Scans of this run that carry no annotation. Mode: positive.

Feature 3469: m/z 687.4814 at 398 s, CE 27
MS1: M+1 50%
88.862 [65]
106.133 [82]
130.048 [63]
135.115 [69]
212.029 [65]
249.829 [62]
279.121 [97]
280.125 [75]
288.920 [118]
319.223 [327]
333.201 [221]
335.217 [623]
349.196 [107]
375.248 [162]
389.227 [174]
391.242 [421]
408.388 [95]
446.185 [96]
531.939 [82]
547.355 [169]
587.386 [190]
599.386 [90]
687.476 [9999]

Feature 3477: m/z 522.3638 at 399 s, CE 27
104.106 [480]
184.072 [9999]
461.337 [451]
462.339 [6694]
522.358 [1744]

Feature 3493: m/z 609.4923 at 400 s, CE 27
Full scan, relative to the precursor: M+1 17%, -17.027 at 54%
81.069 [4890]
95.082 [4025]
95.085 [9999]
106.865 [3220]
119.085 [4199]
121.100 [4233]
125.095 [7895]
137.131 [5170]
146.048 [3440]
161.131 [4140]
208.934 [3476]
253.728 [3342]
277.214 [8344]
278.217 [4726]
279.230 [5473]
291.229 [4155]
310.280 [4304]
364.327 [4392]
388.327 [9345]
402.342 [4243]
408.460 [4895]
408.490 [4751]
460.348 [4919]
506.952 [3835]
509.856 [4475]
522.269 [3720]
556.443 [8407]
574.450 [8432]

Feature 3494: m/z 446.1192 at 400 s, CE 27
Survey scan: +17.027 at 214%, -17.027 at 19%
89.059 [467]
91.057 [2900]
92.056 [594]
133.085 [425]
149.044 [1573]
167.054 [1954]
168.053 [712]
225.041 [559]
325.984 [579]
341.016 [542]
342.016 [1661]
342.994 [454]
343.994 [734]
359.025 [3088]
360.026 [9999]

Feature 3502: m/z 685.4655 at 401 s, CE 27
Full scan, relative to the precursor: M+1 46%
147.076 [132]
183.128 [69]
247.224 [80]
263.983 [86]
319.222 [608]
333.202 [848]
337.269 [91]
338.275 [76]
349.196 [205]
375.248 [449]
389.227 [666]
405.223 [102]
408.246 [90]
408.279 [86]
496.473 [74]
532.403 [88]
667.449 [189]
678.865 [86]
685.460 [9999]

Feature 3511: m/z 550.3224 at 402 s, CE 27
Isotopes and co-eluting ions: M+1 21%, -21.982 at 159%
92.873 [116]
138.912 [158]
148.819 [135]
148.827 [112]
148.830 [120]
148.838 [372]
148.850 [385]
148.859 [195]
148.870 [128]
167.080 [113]
288.920 [260]
307.893 [136]
414.293 [154]
482.057 [139]
550.318 [9999]

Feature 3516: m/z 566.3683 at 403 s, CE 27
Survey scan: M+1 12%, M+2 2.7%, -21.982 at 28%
86.991 [75]
90.976 [142]
156.809 [75]
158.963 [215]
166.179 [75]
207.837 [67]
222.203 [69]
226.950 [1221]
350.836 [78]
436.302 [155]
548.354 [275]
566.364 [9999]

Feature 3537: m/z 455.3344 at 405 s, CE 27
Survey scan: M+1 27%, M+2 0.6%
455.257 [71]
455.271 [59]
455.331 [9999]
455.391 [56]
455.406 [61]

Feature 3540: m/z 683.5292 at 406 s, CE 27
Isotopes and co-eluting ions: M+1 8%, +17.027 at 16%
81.069 [7744]
95.085 [7845]
109.101 [6850]
121.100 [4971]
127.949 [4427]
156.000 [5009]
159.116 [5211]
167.119 [5389]
184.072 [6081]
189.112 [5182]
227.126 [7052]
229.141 [6836]
277.214 [9398]
278.217 [9735]
279.230 [5605]
294.212 [5475]
317.207 [6105]
352.253 [7668]
354.270 [9999]
550.443 [5139]

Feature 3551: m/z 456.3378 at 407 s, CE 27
85.028 [9999]
295.297 [423]
397.328 [2504]
456.336 [8319]

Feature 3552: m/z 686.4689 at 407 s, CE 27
75.082 [130]
103.038 [173]
130.129 [129]
188.017 [105]
288.920 [162]
308.762 [124]
318.327 [112]
319.223 [275]
333.201 [350]
334.204 [462]
342.767 [117]
376.253 [211]
389.227 [330]
390.230 [277]
407.198 [132]
407.233 [150]
445.184 [144]
480.975 [122]
598.111 [133]
598.373 [190]
686.464 [9999]

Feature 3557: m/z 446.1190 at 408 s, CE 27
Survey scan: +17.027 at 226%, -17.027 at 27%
91.057 [2274]
133.085 [643]
149.044 [1362]
150.043 [438]
167.054 [1625]
168.053 [574]
225.041 [550]
325.984 [758]
342.016 [1405]
343.994 [900]
359.026 [3393]
360.026 [9999]

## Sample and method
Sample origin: Helicoverpa armigera
MS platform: Thermo Fusion Tribrid Orbitrap
Study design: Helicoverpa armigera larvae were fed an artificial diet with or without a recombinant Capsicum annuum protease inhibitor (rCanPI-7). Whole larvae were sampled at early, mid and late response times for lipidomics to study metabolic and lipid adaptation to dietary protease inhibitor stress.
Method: positive mode
Treatment: artificial diet (control)
Medium: artificial diet
Material: whole larvae
Time: early response (0.5-6 h)
Data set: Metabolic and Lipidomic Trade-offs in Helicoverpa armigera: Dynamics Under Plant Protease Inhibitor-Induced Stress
